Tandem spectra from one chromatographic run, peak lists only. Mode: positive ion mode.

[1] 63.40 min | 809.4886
(792.5103,0.145) (791.7983,0.042) (750.5497,0.062) (749.5304,0.127) (685.7822,0.018) (684.7150,0.047) (435.4556,1.000) (417.4402,0.427)
(339.9727,0.107) (184.0336,0.104)

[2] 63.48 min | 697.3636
(680.3747,0.187) (679.6989,1.000) (678.6859,0.353) (661.7502,0.019) (599.6053,0.033) (573.5067,0.027) (339.9909,0.058) (323.2688,0.216)
(311.3589,0.044) (305.3629,0.030)

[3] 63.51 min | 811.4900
(752.5634,0.850) (751.5752,1.000) (649.6497,0.323) (648.7086,0.348) (631.6642,0.748) (630.6593,0.932) (626.5623,0.309) (437.4502,0.487)
(435.4517,0.455) (184.0203,0.724)

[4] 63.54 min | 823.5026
(806.5205,0.142) (805.7186,0.114) (764.5713,0.109) (763.6720,0.117) (551.5082,0.143) (550.5566,0.122) (449.4489,1.000) (431.4687,0.413)
(339.9130,0.129) (184.0269,0.263)

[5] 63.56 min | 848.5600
(831.6298,0.201) (577.5436,0.254) (575.5065,0.165) (549.4873,0.186) (492.5186,1.000) (491.5129,0.323) (474.5186,0.697) (473.5386,0.190)
(321.9680,0.155) (184.0029,0.494)

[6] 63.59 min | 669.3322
(652.3342,0.618) (651.6840,1.000) (650.6821,0.957) (613.4055,0.042) (545.6038,0.115) (544.5460,0.065) (340.0506,0.137) (311.2699,0.112)
(295.2674,0.566) (283.1941,0.081)

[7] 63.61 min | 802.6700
(785.6381,0.033) (784.7929,0.055) (759.5781,0.075) (743.5965,0.036) (661.6570,0.542) (640.6139,0.026) (617.5812,0.084) (603.6423,0.107)
(185.1761,0.028) (184.0380,1.000)

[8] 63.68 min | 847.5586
(830.5487,0.082) (829.8920,0.064) (828.7790,0.065) (662.6201,0.061) (491.4912,1.000) (473.4767,0.659) (321.9305,0.136) (319.2986,0.020)
(184.9986,0.067) (184.0003,0.419)

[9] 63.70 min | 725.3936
(708.3522,0.365) (707.6760,0.653) (706.7543,0.325) (666.4928,1.000) (365.2365,0.767) (364.2217,0.989) (362.2393,0.249) (361.2593,0.216)
(351.3156,0.643) (339.9637,0.162)

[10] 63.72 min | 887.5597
(627.5297,0.037) (605.5479,0.148) (599.9624,0.015) (341.3012,0.025) (283.0180,1.000) (265.0078,0.042) (186.0766,0.026) (185.0765,0.072)
(184.0727,0.528) (95.0855,0.018)

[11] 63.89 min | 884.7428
(867.3965,0.316) (797.6006,0.067) (743.7357,0.133) (625.5254,0.133) (624.4259,0.110) (603.6475,0.100) (510.5615,0.082) (508.5427,0.149)
(282.9334,0.164) (183.9898,1.000)

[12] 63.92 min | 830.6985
(813.6953,0.036) (812.7601,0.017) (771.6091,0.045) (689.6599,0.650) (668.6771,0.138) (645.6585,0.024) (575.5134,0.071) (559.4631,0.039)
(521.4490,0.019) (184.0014,1.000)

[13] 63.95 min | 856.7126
(839.7471,0.054) (838.6936,0.046) (797.6640,0.053) (796.7585,0.029) (770.5722,0.046) (769.4904,0.107) (715.7546,0.093) (601.5956,0.032)
(184.9394,0.044) (183.9935,1.000)

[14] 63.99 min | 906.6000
(889.7310,0.164) (888.6337,0.059) (847.7277,1.000) (821.6520,0.036) (770.7067,0.066) (723.7121,0.045) (646.6434,0.131) (607.5562,0.049)
(605.5526,0.043) (184.0054,0.299)

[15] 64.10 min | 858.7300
(841.6948,0.070) (840.9072,0.083) (799.6083,0.078) (717.7001,1.000) (696.7405,0.174) (673.5820,0.113) (599.6031,0.089) (577.5280,0.073)
(282.9449,0.206) (184.0071,0.949)

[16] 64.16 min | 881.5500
(864.5016,0.839) (822.6916,0.084) (821.6807,0.078) (621.5255,0.103) (581.3781,0.017) (508.3723,0.017) (507.5439,1.000) (455.2047,0.021)
(286.9237,0.018) (184.0570,0.060)

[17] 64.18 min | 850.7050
(833.6425,0.857) (832.3821,0.210) (815.6783,0.312) (792.6226,0.219) (791.6058,0.372) (709.6198,0.298) (651.5257,0.353) (579.5483,0.287)
(577.5223,1.000) (551.4886,0.584)

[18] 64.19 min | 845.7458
(828.7321,0.078) (827.7435,0.153) (826.9128,0.018) (704.7263,0.030) (660.6485,0.107) (585.6280,0.022) (507.2548,0.033) (505.2563,0.019)
(184.9939,0.049) (184.0104,1.000)

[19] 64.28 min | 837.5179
(820.3346,0.130) (778.6488,0.186) (777.6165,0.040) (652.5692,0.304) (651.5478,0.052) (565.5306,0.020) (463.4478,1.000) (445.4684,0.514)
(339.9618,0.112) (183.9919,0.046)

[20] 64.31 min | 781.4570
(764.4730,0.267) (763.7253,0.116) (722.5426,0.193) (721.5139,0.272) (640.6722,0.081) (407.4055,1.000) (392.2711,0.113) (389.3917,0.417)
(339.9578,0.137) (184.0473,0.107)

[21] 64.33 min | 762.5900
(744.6082,0.017) (719.5655,0.011) (621.5905,0.048) (577.5502,0.479) (497.3951,0.010) (385.2222,0.012) (378.3568,0.028) (186.0241,0.100)
(185.0193,0.244) (184.0174,1.000)

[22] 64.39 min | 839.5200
(822.6396,0.192) (780.7319,0.298) (779.7083,0.113) (658.6678,0.120) (654.5786,0.519) (465.5021,1.000) (464.5049,0.537) (463.4339,0.867)
(447.4648,0.447) (445.5375,0.539)

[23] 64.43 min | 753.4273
(736.4497,0.353) (735.4649,0.399) (612.5818,0.159) (393.2717,0.848) (392.2654,1.000) (379.3437,0.811) (364.2236,0.189) (362.2677,0.258)
(361.2981,0.566) (340.0143,0.173)

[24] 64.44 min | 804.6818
(787.7465,0.048) (786.7546,0.140) (745.5412,0.086) (663.7120,0.047) (619.6121,0.067) (605.5829,0.442) (533.4657,0.091) (522.5739,0.133)
(521.5526,0.045) (184.0582,1.000)

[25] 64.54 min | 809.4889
(792.4943,0.165) (750.5671,0.381) (749.5470,0.584) (625.6147,0.096) (538.4948,0.136) (537.4849,0.179) (435.4169,1.000) (417.4059,0.441)
(339.9774,0.126) (184.0198,0.430)

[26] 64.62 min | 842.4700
(825.7064,0.801) (824.7001,0.407) (657.6932,0.352) (575.5834,0.276) (523.4649,1.000) (521.4731,0.360) (451.4314,0.340) (420.3321,0.281)
(392.2733,0.806) (184.0077,0.563)

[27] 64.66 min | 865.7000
(865.6958,0.863) (682.6437,0.065) (289.0861,0.048) (199.0859,0.090) (198.0838,0.422) (197.0805,1.000) (184.0729,0.057) (149.1317,0.042)
(109.1010,0.043) (95.0855,0.043)

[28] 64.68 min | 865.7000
(847.6954,0.619) (834.7420,0.317) (833.7053,0.848) (806.6620,0.749) (783.7441,0.461) (741.6625,0.187) (715.6829,0.181) (669.6374,0.301)
(197.9942,0.383) (197.0186,1.000)

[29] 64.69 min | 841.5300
(823.7075,0.265) (782.6224,0.188) (781.6443,0.632) (656.5924,1.000) (466.5142,0.225) (465.4782,0.852) (464.4813,0.521) (447.4775,0.421)
(446.4682,0.224) (184.0381,0.360)

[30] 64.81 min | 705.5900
(687.6486,0.131) (579.3511,0.122) (564.6364,0.012) (453.3073,0.010) (339.3403,0.012) (185.9555,0.018) (184.9342,0.051) (183.9864,1.000)

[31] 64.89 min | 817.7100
(800.6766,0.053) (799.7120,0.167) (759.5911,0.034) (758.6504,0.068) (703.5523,0.033) (676.6476,0.056) (632.5833,0.203) (552.5327,0.034)
(184.9460,0.069) (184.0001,1.000)

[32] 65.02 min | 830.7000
(813.7096,0.054) (812.7881,0.027) (771.5123,0.070) (689.6602,0.617) (668.6863,0.156) (645.5971,0.030) (575.5338,0.026) (563.5976,0.037)
(509.5101,0.069) (184.0354,1.000)

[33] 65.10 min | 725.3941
(708.4209,0.336) (707.6631,0.524) (706.8485,0.207) (666.4937,1.000) (365.2277,0.876) (364.2465,0.926) (362.2444,0.326) (361.2250,0.255)
(351.3181,0.545) (333.3004,0.148)

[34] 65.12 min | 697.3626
(680.5197,0.535) (679.8417,0.921) (678.7269,0.508) (599.6013,0.162) (573.5640,0.113) (340.0942,0.222) (323.2950,1.000) (312.3653,0.045)
(311.2860,0.187) (305.2659,0.189)

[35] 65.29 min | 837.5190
(820.5198,0.114) (819.8128,0.035) (778.6439,0.188) (777.5527,0.050) (652.5524,0.281) (565.5606,0.043) (463.4816,1.000) (445.4838,0.519)
(339.9908,0.114) (184.0724,0.048)

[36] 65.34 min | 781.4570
(764.5740,0.452) (536.4612,0.772) (535.4393,0.882) (510.4441,0.500) (509.4449,0.577) (507.4307,0.385) (496.4277,0.454) (495.4362,0.486)
(407.3653,1.000) (389.3376,0.522)

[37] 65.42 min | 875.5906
(858.6288,0.146) (857.6015,0.050) (690.7475,0.100) (646.4868,0.075) (618.5301,0.080) (576.4843,0.051) (546.4491,0.052) (519.5495,1.000)
(501.5146,0.748) (321.9359,0.119)

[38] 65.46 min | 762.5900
(745.5577,0.011) (744.7081,0.016) (621.6467,0.053) (577.5369,0.472) (385.3266,0.014) (378.2711,0.032) (185.9855,0.100) (184.9995,0.257)
(184.0076,1.000)

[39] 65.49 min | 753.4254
(736.4346,0.305) (735.6594,0.477) (612.6343,0.193) (393.2896,0.918) (392.2931,1.000) (379.3669,0.708) (365.2449,0.132) (364.2238,0.156)
(362.2734,0.260) (361.2885,0.505)

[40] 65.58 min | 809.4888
(792.6625,0.226) (750.5611,0.483) (749.5364,0.688) (538.5314,0.230) (537.4963,0.307) (536.4951,0.178) (535.4896,0.163) (435.4318,1.000)
(417.4359,0.540) (184.0276,0.477)

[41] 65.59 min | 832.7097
(815.7514,0.406) (587.5363,0.216) (577.5401,0.741) (575.5231,0.336) (561.5183,0.664) (559.5034,0.279) (547.4964,0.292) (535.4908,0.260)
(533.4905,0.370) (184.0193,1.000)

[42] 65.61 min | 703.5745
(703.5756,0.027) (685.5893,0.201) (365.2164,0.104) (364.2274,0.103) (340.3163,0.030) (339.2866,0.024) (184.0167,1.000)

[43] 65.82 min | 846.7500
(829.7672,0.254) (661.6360,0.038) (603.5618,0.054) (577.5416,0.043) (576.2001,0.041) (575.5238,1.000) (547.4958,0.608) (525.5068,0.027)
(524.5135,0.039) (184.0165,0.033)

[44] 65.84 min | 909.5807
(892.6730,0.211) (891.9305,0.042) (667.6428,0.027) (649.5681,1.000) (627.5531,0.088) (564.5431,0.077) (563.6132,0.058) (535.5785,0.169)
(286.9703,0.028) (282.9893,0.157)

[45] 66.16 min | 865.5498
(848.4638,0.106) (847.4349,0.018) (491.5066,1.000) (473.5165,0.598) (377.4228,0.013) (375.4238,0.012) (361.3988,0.015) (347.3655,0.015)
(339.9827,0.104) (333.3959,0.014)

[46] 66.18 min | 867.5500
(850.6063,0.248) (808.7392,0.182) (807.6331,0.137) (782.6072,0.413) (493.5098,1.000) (492.5468,0.578) (491.5141,0.815) (475.5201,0.624)
(474.5280,0.300) (473.5397,0.526)

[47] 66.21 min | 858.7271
(841.7695,0.221) (717.7159,0.067) (603.6550,0.086) (589.5461,0.086) (585.4896,0.055) (577.5320,0.128) (573.4956,0.051) (559.5044,0.056)
(549.5118,0.056) (184.0160,1.000)

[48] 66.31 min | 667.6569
(659.1595,0.364) (650.5504,0.118) (649.6398,1.000) (611.4948,0.239) (544.5778,0.460) (543.6434,0.375) (383.3246,0.121) (311.3205,0.091)
(309.3133,0.099) (283.3008,0.231)

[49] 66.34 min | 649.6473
(631.6573,0.477) (393.3891,1.000) (375.3910,0.766) (337.3118,0.613) (297.2507,0.495) (253.2394,0.411) (239.1985,0.466) (225.2710,0.396)
(211.1949,0.378) (169.1244,0.366)

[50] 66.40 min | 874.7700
(857.7930,1.000) (839.7827,0.147) (603.5625,0.504) (602.5477,0.367) (601.5702,0.198) (577.5555,0.355) (576.5339,0.270) (575.5321,0.583)
(574.5349,0.367) (573.5060,0.140)

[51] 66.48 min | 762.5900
(744.5641,0.023) (719.4932,0.013) (621.5750,0.032) (577.5519,0.469) (506.3636,0.012) (385.3311,0.010) (378.3304,0.037) (186.0119,0.111)
(185.0348,0.239) (184.0119,1.000)

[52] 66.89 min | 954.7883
(954.7906,1.000) (937.8029,0.126) (697.5448,0.217) (673.5618,0.025) (672.5313,0.333) (671.5296,0.158) (650.6331,0.028) (626.5760,0.155)
(625.5773,0.111) (609.5416,0.253)

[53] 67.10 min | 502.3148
(486.0512,0.034) (485.3238,1.000) (484.3858,0.133) (483.5080,0.046) (467.3938,0.028) (446.3753,0.035) (415.3192,0.042) (361.2669,0.331)
(264.2212,0.208) (256.3239,0.030)

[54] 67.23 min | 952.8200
(935.8403,1.000) (917.8310,0.041) (653.5794,0.374) (652.5740,0.307) (651.5845,0.079) (605.5729,0.213) (604.5754,0.213) (603.5840,0.075)
(314.2278,0.023) (313.2208,0.021)

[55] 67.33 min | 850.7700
(833.7757,0.276) (605.5590,0.371) (604.5632,0.340) (579.5439,0.230) (578.5411,0.230) (577.5406,0.296) (576.5399,0.179) (551.4966,0.877)
(550.5244,1.000) (549.5286,0.370)

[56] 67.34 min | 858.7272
(858.7178,0.111) (841.7728,0.071) (840.7983,0.119) (839.8530,0.132) (604.6196,0.294) (603.5479,0.332) (576.5148,0.433) (575.5078,0.534)
(282.9512,0.132) (183.9863,1.000)

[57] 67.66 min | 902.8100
(885.8419,1.000) (867.8120,0.113) (631.6226,0.038) (605.5765,0.353) (604.5717,0.295) (603.5734,0.957) (602.5640,0.712) (601.5630,0.235)
(579.5947,0.045) (578.6415,0.047)

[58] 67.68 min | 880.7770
(880.7857,1.000) (863.7892,0.230) (626.5284,0.171) (625.5430,0.164) (624.5597,0.123) (623.5377,0.214) (599.5089,0.130) (598.5170,0.390)
(597.5229,0.417) (535.5334,0.454)

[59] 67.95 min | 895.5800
(878.6892,0.185) (877.6949,0.099) (612.5817,0.156) (521.5674,1.000) (520.5792,0.415) (519.5673,0.642) (503.5586,0.637) (502.5697,0.326)
(501.5519,0.483) (339.9668,0.107)

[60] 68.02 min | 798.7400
(554.1658,0.029) (553.5214,0.684) (552.5356,0.540) (551.5377,0.138) (526.1549,0.047) (525.4755,1.000) (524.5106,0.934) (523.5099,0.274)
(497.4470,0.032) (496.4685,0.044)

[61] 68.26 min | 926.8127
(910.5096,0.033) (909.8057,1.000) (891.8291,0.064) (653.5867,0.271) (629.5949,0.023) (627.5579,0.320) (625.5400,0.028) (603.5517,0.085)
(577.5481,0.373) (315.2574,0.035)

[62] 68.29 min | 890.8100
(873.8218,0.493) (619.6094,0.107) (618.5879,0.090) (605.5729,0.514) (604.5784,0.426) (603.5952,0.137) (591.5627,1.000) (590.5553,0.884)
(589.5641,0.242) (577.5457,0.094)

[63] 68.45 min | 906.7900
(906.7899,1.000) (889.8581,0.089) (650.5426,0.238) (649.5449,0.502) (624.5530,0.079) (623.5378,0.147) (622.5410,0.054) (607.5706,0.067)
(605.5947,0.073) (574.5651,0.051)

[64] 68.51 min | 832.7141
(815.7945,0.220) (773.5399,0.076) (706.5941,0.046) (587.5487,0.091) (561.5406,0.171) (559.6556,0.046) (547.6102,0.038) (535.5298,0.143)
(533.5515,0.040) (184.0200,1.000)

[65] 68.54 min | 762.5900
(744.6240,0.021) (719.6228,0.016) (621.5696,0.030) (578.6113,0.013) (577.5276,0.369) (385.4382,0.013) (378.3322,0.040) (186.0171,0.108)
(185.0145,0.244) (184.0244,1.000)

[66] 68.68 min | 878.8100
(861.8036,0.277) (633.6143,0.030) (605.5754,0.472) (604.5883,0.385) (603.6038,0.100) (579.5560,1.000) (578.5948,0.938) (577.6041,0.284)
(551.5433,0.033) (550.5443,0.035)

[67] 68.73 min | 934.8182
(934.8047,1.000) (917.8348,0.553) (675.5641,0.153) (674.5901,0.198) (652.6026,0.181) (651.5719,0.244) (650.5935,0.119) (649.7178,0.137)
(589.6091,0.583) (286.9669,0.103)

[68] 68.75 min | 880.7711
(863.8070,0.188) (625.5193,0.507) (623.5221,0.804) (607.5764,0.136) (606.5671,0.164) (599.5186,1.000) (581.5463,0.240) (580.5543,0.378)
(579.5600,0.329) (577.5552,0.135)

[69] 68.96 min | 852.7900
(835.7896,0.111) (607.5802,0.056) (606.5828,0.063) (579.5266,0.871) (578.5598,1.000) (577.5745,0.319) (553.5178,0.400) (552.5442,0.561)
(551.5549,0.247) (550.5542,0.058)

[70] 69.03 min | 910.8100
(910.8017,0.683) (893.8489,0.137) (892.7468,0.173) (650.5405,1.000) (649.5862,0.133) (628.5097,0.246) (627.5152,0.169) (626.5306,0.244)
(580.5654,0.165) (282.9654,0.215)

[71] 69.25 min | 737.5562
(720.6814,0.261) (719.6041,0.814) (663.4585,0.310) (613.4919,0.347) (475.3123,0.226) (453.2394,0.187) (263.2659,1.000) (186.0255,0.196)
(185.0968,0.256) (184.0744,0.598)

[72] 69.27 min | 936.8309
(919.9005,1.000) (677.5965,0.117) (676.5851,0.303) (654.6729,0.107) (653.6667,0.090) (651.4819,0.145) (637.6344,0.094) (606.6699,0.128)
(589.6057,0.362) (282.9557,0.099)

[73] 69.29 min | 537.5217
(521.1056,0.294) (519.9679,1.000) (505.1538,0.131) (504.0882,0.233) (297.2193,0.171) (282.0598,0.128) (281.1848,0.670) (263.2469,0.133)
(225.1651,0.290) (155.1368,0.143)

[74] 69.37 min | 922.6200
(905.6702,0.255) (640.5914,0.408) (639.6711,0.405) (626.5553,0.213) (625.5402,0.194) (577.5867,0.136) (548.6147,1.000) (547.6718,0.231)
(530.6080,0.672) (529.6562,0.159)

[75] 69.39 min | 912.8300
(630.5481,0.122) (628.5404,0.146) (627.5405,0.099) (525.1100,0.075) (340.1770,0.077) (289.2517,0.100) (284.0214,0.127) (283.0187,1.000)
(184.0727,0.692) (95.0854,0.130)

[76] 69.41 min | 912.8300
(895.9030,0.705) (894.8599,0.615) (656.6809,0.140) (652.5645,0.523) (630.6279,0.318) (629.5794,0.182) (628.5717,1.000) (627.5897,0.410)
(606.5065,0.151) (283.0091,0.234)

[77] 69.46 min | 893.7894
(875.8071,0.098) (653.5741,0.167) (651.5536,0.262) (637.5565,0.085) (611.5569,0.458) (594.5825,0.063) (593.5723,0.094) (579.5839,0.052)
(563.5614,1.000) (313.2350,0.141)

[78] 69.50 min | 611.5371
(371.3637,0.285) (369.2864,0.768) (357.0720,0.179) (356.0087,0.323) (355.0446,0.310) (313.1969,0.203) (295.2048,1.000) (281.2194,0.756)
(263.2868,0.179) (225.1464,0.337)

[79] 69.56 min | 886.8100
(869.8007,1.000) (868.7908,0.082) (627.5447,0.088) (626.5472,0.064) (613.5782,0.133) (612.5723,0.099) (539.5535,0.223) (538.5320,0.257)
(537.5247,0.104) (282.9697,0.096)

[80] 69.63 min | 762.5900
(745.4644,0.023) (744.4861,0.025) (719.6343,0.014) (621.6189,0.029) (577.5397,0.253) (506.4094,0.014) (378.2525,0.046) (186.0033,0.090)
(184.9940,0.238) (184.0225,1.000)

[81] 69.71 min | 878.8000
(861.8308,0.251) (605.5687,0.587) (604.5800,0.367) (603.5711,0.101) (581.5828,0.164) (580.5373,0.165) (579.5620,1.000) (578.5530,0.734)
(577.5479,0.485) (576.5396,0.136)

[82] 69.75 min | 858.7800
(841.7837,0.575) (601.5405,0.608) (599.5166,0.086) (585.5297,0.193) (577.5633,0.061) (573.6011,0.082) (537.5527,1.000) (283.0009,0.059)
(240.2430,0.065) (184.0333,0.341)

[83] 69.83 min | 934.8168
(917.8726,0.286) (678.6967,0.314) (677.6801,0.221) (653.6329,0.364) (652.5754,0.226) (651.5974,0.232) (650.6136,0.536) (649.5829,1.000)
(634.7508,0.221) (625.5625,0.231)

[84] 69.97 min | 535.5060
(535.5045,0.274) (519.0814,0.743) (307.2490,0.842) (295.2911,0.280) (289.2432,0.634) (281.1800,1.000) (263.2803,0.257) (237.1650,0.240)
(225.1649,0.391) (155.1138,0.242)

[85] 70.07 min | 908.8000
(891.7979,0.700) (626.5551,0.365) (623.6155,0.423) (609.5928,0.630) (608.5906,0.828) (607.6490,1.000) (606.6160,0.523) (580.5365,0.449)
(579.5565,0.316) (578.5377,0.455)

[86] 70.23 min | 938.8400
(938.8412,1.000) (921.8458,0.623) (920.9144,0.218) (678.6939,0.153) (656.6404,0.193) (654.5961,0.426) (653.6854,0.369) (608.6294,0.198)
(593.6866,0.246) (592.5947,0.267)

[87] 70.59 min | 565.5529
(325.2908,0.392) (309.2835,1.000) (297.2404,0.421) (291.3419,0.346) (281.2538,0.820) (253.2177,0.918) (239.2914,0.670) (225.2236,0.387)
(183.0911,0.337) (169.1353,0.537)

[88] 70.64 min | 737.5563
(720.5872,0.113) (719.7443,0.414) (663.5703,0.360) (639.5867,0.128) (613.6498,0.140) (601.5922,0.131) (583.6370,0.134) (475.2744,0.191)
(263.2227,1.000) (184.1028,0.327)

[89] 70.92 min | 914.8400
(897.9445,1.000) (896.9425,0.360) (654.6448,0.300) (632.5878,0.201) (631.6077,0.273) (630.5934,0.327) (629.5832,0.351) (608.6711,0.244)
(593.7152,0.203) (282.9335,0.149)

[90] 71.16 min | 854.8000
(609.6061,0.042) (608.5826,0.030) (582.1611,0.044) (581.5435,1.000) (580.5812,0.929) (579.5935,0.254) (553.5377,0.670) (552.5369,0.679)
(551.5565,0.223) (524.5736,0.018)

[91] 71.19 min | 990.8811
(990.8843,0.725) (974.0065,0.895) (956.0643,0.088) (709.7004,0.057) (708.7180,0.163) (707.9033,0.063) (691.7410,0.080) (645.7560,1.000)
(626.5447,0.097) (625.5762,0.065)

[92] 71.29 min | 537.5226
(521.0836,0.190) (519.9774,0.554) (504.1345,0.162) (297.2632,0.382) (281.1816,1.000) (263.2534,0.242) (239.1690,0.180) (225.1645,0.370)
(169.1773,0.183) (155.1036,0.219)

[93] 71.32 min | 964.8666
(947.9435,0.720) (710.6370,0.137) (708.7197,0.185) (682.6457,0.911) (681.6763,0.293) (680.5836,0.162) (654.6376,0.260) (626.5458,0.341)
(625.6256,0.210) (619.6870,1.000)

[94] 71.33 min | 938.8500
(682.6740,0.670) (681.6083,0.221) (656.6131,1.000) (655.6279,0.559) (654.6439,0.608) (653.6047,0.447) (628.5646,0.825) (627.6096,0.329)
(600.5762,0.480) (599.5748,0.272)

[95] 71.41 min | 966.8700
(966.8695,1.000) (949.8705,0.969) (949.0410,0.143) (948.3799,0.086) (881.7426,0.137) (682.6692,0.145) (653.5702,0.098) (621.6563,0.417)
(620.7066,0.420) (619.7625,0.133)

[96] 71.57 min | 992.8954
(992.8810,0.207) (975.9871,1.000) (975.2285,0.119) (907.6284,0.059) (856.6342,0.041) (709.7999,0.041) (693.7651,0.160) (663.7326,0.052)
(651.6000,0.058) (645.7147,0.418)

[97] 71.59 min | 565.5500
(547.5466,0.175) (341.4023,0.196) (309.2649,1.000) (297.2438,0.337) (291.3200,0.321) (281.2438,0.316) (253.1886,0.389) (197.1921,0.171)
(169.1129,0.306) (127.0735,0.170)

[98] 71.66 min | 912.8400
(656.5880,0.451) (655.6235,0.154) (652.5632,0.220) (630.5936,0.434) (629.5301,0.194) (628.5791,1.000) (627.5549,0.460) (602.6215,0.187)
(601.6564,0.132) (600.6170,0.123)

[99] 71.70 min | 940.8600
(923.8928,1.000) (922.6629,0.113) (782.2291,0.094) (658.6719,0.058) (657.6447,0.045) (656.6973,0.105) (595.6527,0.160) (594.7004,0.177)
(593.6234,0.047) (591.6383,0.181)

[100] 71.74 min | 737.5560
(720.6262,0.313) (719.7815,0.595) (663.6631,0.589) (613.5854,0.299) (597.4341,0.218) (519.4599,0.216) (475.3708,0.370) (263.2938,1.000)
(185.1179,0.229) (184.0641,0.449)

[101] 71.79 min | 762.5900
(745.6034,0.016) (744.5720,0.039) (621.6183,0.032) (577.5284,0.209) (497.4567,0.013) (385.3386,0.028) (378.2978,0.069) (185.9731,0.098)
(184.9825,0.246) (184.0080,1.000)

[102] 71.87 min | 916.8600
(899.8527,0.908) (898.9146,0.350) (660.8819,0.338) (632.6564,0.210) (617.5985,1.000) (606.6887,0.203) (604.4797,0.299) (603.5326,0.533)
(591.7788,0.204) (589.5939,0.320)

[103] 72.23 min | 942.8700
(925.8948,1.000) (924.9496,0.246) (669.8613,0.110) (658.9706,0.087) (655.6677,0.059) (641.7021,0.072) (615.7511,0.143) (606.0622,0.062)
(595.8339,0.116) (593.7581,0.082)

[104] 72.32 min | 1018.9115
(1001.9504,0.693) (1000.9495,0.034) (737.5927,0.019) (736.6401,0.046) (735.7542,0.032) (719.7736,0.151) (673.7065,1.000) (651.8210,0.036)
(649.6664,0.061) (311.2592,0.038)

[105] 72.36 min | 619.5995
(601.5462,0.207) (391.4605,0.336) (373.4383,0.229) (363.4152,1.000) (345.4160,0.528) (337.3036,0.179) (335.3679,0.122) (281.3224,0.158)
(265.1933,0.135) (149.1288,0.117)

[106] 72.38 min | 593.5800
(585.5338,0.352) (584.9211,0.814) (576.4711,0.348) (575.3833,0.304) (337.3852,0.283) (310.3868,0.396) (309.3131,1.000) (291.2726,0.272)
(253.1770,0.304) (183.1953,0.327)

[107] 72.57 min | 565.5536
(309.2979,1.000) (297.2544,0.267) (291.3586,0.326) (281.2339,0.181) (253.1937,0.523) (239.1998,0.203) (183.1718,0.175) (169.1805,0.306)
(155.0865,0.165) (141.0921,0.209)

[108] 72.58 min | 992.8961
(975.9119,0.724) (735.6407,0.047) (719.7419,0.054) (710.7229,0.183) (709.7184,0.081) (708.6087,0.045) (707.6744,0.055) (647.7573,1.000)
(626.5909,0.115) (625.6521,0.055)

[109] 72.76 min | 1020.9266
(1003.9143,1.000) (1002.9013,0.045) (935.5947,0.033) (721.6377,0.201) (719.7751,0.049) (693.6370,0.024) (675.8021,0.023) (673.6697,0.300)
(663.7410,0.047) (651.5546,0.071)

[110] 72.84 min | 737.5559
(719.7250,0.521) (678.5646,0.175) (663.5317,1.000) (625.5866,0.187) (497.2237,0.174) (475.3403,0.437) (378.2788,0.197) (301.2594,0.194)
(263.3237,0.594) (184.1190,0.191)

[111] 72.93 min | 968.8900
(951.8389,1.000) (883.8925,0.081) (841.9598,0.062) (711.7354,0.070) (683.8317,0.065) (647.7315,0.095) (623.6992,0.135) (622.7115,0.153)
(619.6445,0.115) (378.3546,0.063)

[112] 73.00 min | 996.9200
(980.0449,1.000) (978.8692,0.115) (740.2634,0.049) (715.8159,0.108) (697.8387,0.080) (696.6395,0.054) (649.7949,0.121) (648.7101,0.146)
(647.6972,0.087) (628.5953,0.074)

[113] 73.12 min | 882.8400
(609.6028,0.353) (608.6029,0.276) (607.5900,0.068) (582.1874,0.050) (581.5405,1.000) (580.5408,0.959) (579.5635,0.292) (553.6094,0.035)
(552.4960,0.045) (551.5396,0.019)

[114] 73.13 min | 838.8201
(824.7928,0.049) (653.5483,0.073) (565.5187,0.240) (551.5063,0.116) (502.0888,0.042) (446.3364,0.047) (292.3017,0.114) (279.9473,0.043)
(236.0275,0.205) (184.0728,1.000)

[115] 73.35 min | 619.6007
(391.3774,0.615) (373.3660,0.346) (363.3569,1.000) (345.3361,0.416) (337.3782,0.073) (281.2887,0.080) (247.3006,0.079) (193.2011,0.065)
(151.0613,0.068) (149.0814,0.077)

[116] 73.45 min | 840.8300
(840.8210,0.175) (823.7770,0.256) (822.7995,0.121) (782.5500,0.163) (781.5883,0.181) (656.6573,0.243) (655.6651,1.000) (567.6735,0.646)
(566.5748,0.451) (236.0550,0.198)

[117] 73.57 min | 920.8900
(903.9412,1.000) (902.7769,0.511) (860.5352,0.512) (661.8708,0.572) (660.9982,0.394) (647.6585,0.513) (621.6605,0.760) (619.7032,0.579)
(605.7653,0.862) (552.1541,0.560)

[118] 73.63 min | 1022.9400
(1005.9261,1.000) (738.7918,0.056) (722.5449,0.055) (721.7935,0.087) (720.6574,0.054) (677.7815,0.212) (676.7511,0.271) (675.7765,0.130)
(673.7025,0.111) (665.7932,0.059)

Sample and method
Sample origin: Homo sapiens
Mass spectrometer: LTQ Orbitrap Velos
Preparation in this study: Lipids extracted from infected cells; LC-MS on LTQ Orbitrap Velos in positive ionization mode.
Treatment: mock infection
Material: cells
Dose: MOI 5
Time: 60 h post-infection
Method: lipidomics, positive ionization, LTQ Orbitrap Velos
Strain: 2B4
Project: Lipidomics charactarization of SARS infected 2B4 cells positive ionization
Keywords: proteomics
